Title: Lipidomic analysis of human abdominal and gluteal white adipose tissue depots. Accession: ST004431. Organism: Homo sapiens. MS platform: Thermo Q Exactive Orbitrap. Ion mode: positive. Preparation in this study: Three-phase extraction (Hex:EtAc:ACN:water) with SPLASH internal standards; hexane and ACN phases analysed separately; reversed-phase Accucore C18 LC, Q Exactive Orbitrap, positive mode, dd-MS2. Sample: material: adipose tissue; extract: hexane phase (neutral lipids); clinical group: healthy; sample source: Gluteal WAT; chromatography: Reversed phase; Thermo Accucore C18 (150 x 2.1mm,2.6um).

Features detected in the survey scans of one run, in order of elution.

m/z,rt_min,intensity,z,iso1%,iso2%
312.327,24.17,1.6e5,-,-,-
252.189,24.17,1.4e5,-,-,-
388.343,24.17,1.3e5,-,-,-
300.217,24.17,1.3e5,-,-,-
836.809,24.22,9.9e5,1,56,-
1017.883,24.22,7.2e5,1,68,24
841.764,24.22,4.2e5,1,58,-
1038.942,24.22,1.8e5,-,-,-
772.544,24.22,1.5e5,-,-,-
571.462,24.22,1.4e5,-,-,-
1183.061,24.26,4.7e5,-,-,-
915.780,24.26,3.5e5,1,52,-
1188.016,24.26,2.6e5,1,65,-
770.852,24.26,1.6e5,-,-,-
993.817,24.26,1.3e5,-,-,-
942.887,24.31,1.1e6,1,62,-
883.769,24.31,5.6e5,-,-,-
565.556,24.31,4.4e5,-,-,-
947.842,24.31,4.1e5,1,63,-
968.903,24.31,3.8e5,1,65,-
847.813,24.31,3.6e5,-,-,-
941.796,24.35,9.3e5,1,58,25
920.769,24.35,1.7e5,-,-,-
973.856,24.35,1.6e5,-,-,-
897.789,24.40,9.3e5,-,-,-
634.878,24.40,3.9e5,-,-,-
1184.064,24.40,3.7e5,-,-,-
829.726,24.40,1.3e5,-,-,-
909.788,24.44,6.3e5,-,-,-
878.856,24.44,2.7e5,-,-,-
898.737,24.44,1.7e5,-,-,-
336.311,24.44,1.4e5,-,-,-
960.978,24.49,2.8e5,-,-,-
425.135,24.49,2.0e5,-,-,-
651.868,24.49,1.5e5,-,-,-
642.533,24.49,1.4e5,-,-,-
1157.043,24.53,8.1e5,1,81,-
1033.839,24.53,4.9e5,1,73,-
1162.000,24.53,4.2e5,1,84,46
891.822,24.53,1.8e5,-,-,-
273.262,24.53,1.6e5,-,-,-
268.199,24.53,1.5e5,-,-,-
904.872,24.53,1.5e5,-,-,-
641.468,24.53,1.1e5,-,-,-
616.816,24.53,1.1e5,-,-,-
384.208,24.58,3.0e5,-,-,-
856.746,24.58,2.9e5,-,-,-
1105.011,24.58,1.6e5,-,-,-
858.761,24.58,1.4e5,-,-,-
612.558,24.62,9.4e5,-,-,-
949.857,24.62,9.4e5,1,54,-
916.872,24.62,9.2e5,1,66,-
1005.884,24.62,5.3e5,1,62,-
975.871,24.62,2.9e5,-,-,-
439.151,24.62,1.7e5,-,-,-
970.917,24.66,7.3e5,1,70,-
436.343,24.66,5.4e5,-,-,-
921.827,24.66,4.5e5,1,68,-
1131.027,24.71,4.9e5,1,78,-
371.163,24.71,3.3e5,-,-,-
300.290,24.71,2.9e5,-,-,-
1135.982,24.71,2.6e5,1,81,-
651.337,24.71,1.1e5,-,-,-
898.736,24.75,1.5e5,-,-,-
626.846,24.75,1.2e5,-,-,-
1007.826,24.80,6.2e5,-,-,-
633.582,24.80,2.5e5,-,-,-
997.798,24.80,2.3e5,-,-,-
864.803,24.80,2.2e5,-,-,-
1024.818,24.80,2.0e5,-,-,-
871.764,24.80,1.0e5,-,-,-
605.552,24.84,3.3e5,-,-,-
702.865,24.84,2.9e5,-,-,-
586.542,24.84,2.1e5,-,-,-
1006.941,24.84,1.7e5,-,-,-
537.537,24.84,1.6e5,-,-,-
828.809,24.84,1.2e5,-,-,-
469.394,24.84,1.1e5,-,-,-
890.856,24.89,8.9e5,1,61,-
897.731,24.89,2.4e5,-,-,-
385.179,24.89,1.5e5,-,-,-
895.811,24.93,5.9e5,1,56,-
424.204,24.93,1.2e5,-,-,-
995.841,24.98,3.1e5,1,60,-
358.202,24.98,1.4e5,-,-,-
923.842,25.02,1.0e6,1,65,19
855.742,25.02,5.6e5,-,-,-
1040.960,25.02,2.7e5,1,79,-
1069.028,25.02,2.6e5,1,78,-
946.876,25.02,2.4e5,-,-,-
1035.874,25.02,2.1e5,1,72,-
1185.074,25.02,2.1e5,1,81,-
437.347,25.02,1.8e5,-,-,-
709.827,25.02,1.4e5,-,-,-
340.294,25.02,1.0e5,-,-,-
357.148,25.07,4.3e5,-,-,-
343.132,25.07,2.0e5,-,-,-
923.745,25.07,1.3e5,-,-,-
929.796,25.16,1.3e6,1,68,25
970.918,25.16,4.3e5,1,71,-
